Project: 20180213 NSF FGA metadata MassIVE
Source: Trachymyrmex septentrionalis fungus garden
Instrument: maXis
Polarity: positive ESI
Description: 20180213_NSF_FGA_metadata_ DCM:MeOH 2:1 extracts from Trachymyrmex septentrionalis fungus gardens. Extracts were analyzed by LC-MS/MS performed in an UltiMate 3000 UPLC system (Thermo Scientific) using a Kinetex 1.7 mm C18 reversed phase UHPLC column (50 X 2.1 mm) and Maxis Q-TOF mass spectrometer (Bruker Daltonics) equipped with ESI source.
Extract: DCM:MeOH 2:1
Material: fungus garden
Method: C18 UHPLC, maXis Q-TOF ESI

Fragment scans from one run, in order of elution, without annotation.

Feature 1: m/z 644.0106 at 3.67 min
{"peakList": [[644.0083,73.1],[619.9654,11.8],[604.0458,11.6],[603.1920,7.2],[603.0358,18.1],[602.0260,100.0],[582.0151,17.2],[562.0648,9.1],[543.0073,9.6],[524.9287,9.1],[488.0355,10.0],[465.7501,8.3],[453.9839,7.8],[437.0760,7.8],[436.1559,7.1],[394.9670,7.0],[353.9915,10.2],[331.0032,8.7],[311.9420,8.9],[268.8952,8.2],[248.9727,9.4],[204.9764,12.6]]}

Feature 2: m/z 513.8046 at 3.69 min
{"peakList": [[426.7697,13.6],[418.7251,15.1],[377.1970,13.4],[370.8878,13.6],[350.8384,16.0],[348.8044,15.8],[333.1847,18.6],[331.1730,16.2],[309.1957,21.8],[284.1764,16.4],[265.1728,20.5],[238.9653,14.7],[221.1333,31.1],[210.1081,18.6],[177.1102,100.0],[146.0914,25.5],[135.0820,23.5],[133.0857,63.9],[131.0628,17.9],[124.0836,20.9],[111.0436,24.4],[102.0613,22.7]]}

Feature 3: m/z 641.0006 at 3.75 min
{"peakList": [[603.0222,9.0],[602.1424,3.4],[602.0222,100.0],[601.9691,5.2],[583.0129,4.9],[582.0100,8.3],[581.3056,3.7],[540.0007,10.6],[518.0063,4.4],[477.9821,4.1],[472.7816,4.4],[468.1139,7.6],[453.9962,4.2],[448.9457,4.3],[416.9372,5.1],[397.9486,5.1],[356.7159,4.1],[336.9608,6.2],[334.8278,3.9],[254.9941,3.7],[239.0589,5.1],[200.9926,3.5]]}

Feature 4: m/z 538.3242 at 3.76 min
{"peakList": [[522.2284,9.1],[440.8829,12.0],[434.0027,10.8],[430.0099,9.9],[393.2112,9.9],[349.1674,15.9],[325.9587,11.4],[309.0844,12.7],[304.8331,10.7],[229.1023,14.2],[226.8237,8.9],[222.8740,9.9],[200.0195,12.6],[178.1104,13.7],[177.1062,11.1],[155.1028,14.0],[152.8871,11.3],[133.0839,100.0],[124.0784,14.8],[115.0750,15.4],[111.0686,14.8],[102.0707,20.9]]}

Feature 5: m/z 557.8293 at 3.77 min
{"peakList": [[523.2687,19.4],[518.5493,24.3],[437.2188,14.8],[376.9882,17.3],[374.9243,17.8],[368.0418,17.1],[349.1899,15.0],[327.2051,13.9],[321.1181,19.9],[265.1616,14.3],[265.0541,20.1],[261.1308,13.9],[257.9320,15.0],[221.1357,49.0],[195.0565,20.1],[187.0723,25.2],[179.1337,20.1],[177.1091,100.0],[177.0760,15.7],[166.0290,14.8],[144.0821,26.6],[133.0841,84.8]]}

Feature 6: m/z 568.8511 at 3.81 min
{"peakList": [[551.1294,10.0],[505.2805,10.4],[489.9799,10.0],[455.0199,16.8],[447.1043,9.8],[422.2523,10.6],[393.2020,16.8],[332.8086,10.0],[328.9053,13.8],[311.2036,10.8],[287.1430,16.0],[285.1730,13.8],[284.1763,14.8],[259.9761,18.0],[236.9291,14.0],[231.0486,12.8],[177.1122,40.7],[155.0955,17.8],[146.0934,22.0],[133.0848,100.0],[131.0712,28.1],[124.0824,29.9]]}

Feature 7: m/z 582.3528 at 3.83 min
{"peakList": [[580.3065,11.3],[558.0101,8.0],[521.0473,10.5],[493.1487,9.9],[492.8543,14.1],[478.9801,14.3],[471.0930,6.1],[455.9957,18.1],[448.8140,9.0],[411.9719,10.3],[364.9846,5.9],[358.7642,8.0],[344.9772,12.0],[319.9131,7.1],[314.9867,9.2],[309.1894,9.9],[221.1422,11.5],[201.0643,10.0],[190.9599,16.9],[177.1107,13.1],[134.0814,10.8],[133.0837,100.0]]}

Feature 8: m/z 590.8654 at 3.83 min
{"peakList": [[558.3086,11.9],[494.1664,11.4],[484.9672,10.7],[484.4036,16.7],[446.8060,11.2],[353.2250,12.8],[327.1977,9.7],[279.1321,16.9],[265.1120,12.2],[263.1241,15.4],[252.9881,11.5],[221.1373,14.5],[187.0261,11.4],[186.9530,9.9],[177.1067,52.8],[175.0927,11.4],[166.0837,20.9],[155.0932,13.0],[134.0840,32.8],[133.0843,100.0],[124.0779,30.7],[117.0909,20.3]]}

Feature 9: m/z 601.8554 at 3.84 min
{"peakList": [[593.3447,14.5],[558.0188,10.5],[496.8308,10.0],[419.2269,7.0],[399.4767,7.2],[369.3853,9.8],[351.2067,6.5],[342.0210,6.4],[315.1171,7.2],[265.1650,6.6],[251.0848,8.3],[221.1354,6.1],[178.8758,8.0],[177.1066,31.1],[175.0969,10.4],[166.0916,18.7],[144.0756,7.4],[135.0445,6.4],[134.9475,10.6],[133.0839,100.0],[132.0747,13.3],[124.0798,9.9]]}

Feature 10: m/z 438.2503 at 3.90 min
{"peakList": [[435.2122,42.6],[391.1685,38.8],[359.8816,50.4],[316.9008,50.4],[314.8340,35.6],[304.9533,67.4],[299.1928,50.4],[296.9077,54.2],[265.0719,71.3],[249.0524,63.6],[218.1035,65.9],[208.0553,88.4],[204.9431,55.8],[196.0825,92.2],[177.1120,99.2],[174.0684,100.0],[146.0930,80.6],[133.0802,54.2],[127.1040,74.4],[98.9421,58.1]]}

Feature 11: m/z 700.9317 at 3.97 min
{"peakList": [[644.9904,13.5],[644.0081,100.0],[596.8428,9.1],[513.2497,10.2],[503.2947,9.9],[497.9510,10.2],[456.0891,11.1],[397.0190,11.5],[378.8474,14.0],[282.9727,10.2],[243.1450,15.2],[221.1382,10.7],[188.0987,11.6],[183.1034,10.4],[178.1128,12.9],[177.1122,22.8],[175.0952,12.7],[166.0854,10.7],[157.0809,13.5],[155.0932,18.4],[133.0832,28.1],[133.0451,10.8]]}

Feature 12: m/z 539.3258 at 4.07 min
{"peakList": [[484.2773,12.2],[443.1396,14.8],[430.9738,11.9],[426.9143,17.2],[397.2115,17.4],[390.8093,11.1],[383.1977,15.4],[349.1753,13.2],[323.2243,10.0],[318.9944,14.3],[309.1994,11.3],[297.9704,10.8],[239.1239,12.2],[232.1251,15.6],[221.1359,13.7],[177.1104,57.7],[166.9102,11.5],[160.0462,14.8],[159.0933,14.1],[135.0842,21.3],[133.0836,100.0],[117.0897,10.6]]}
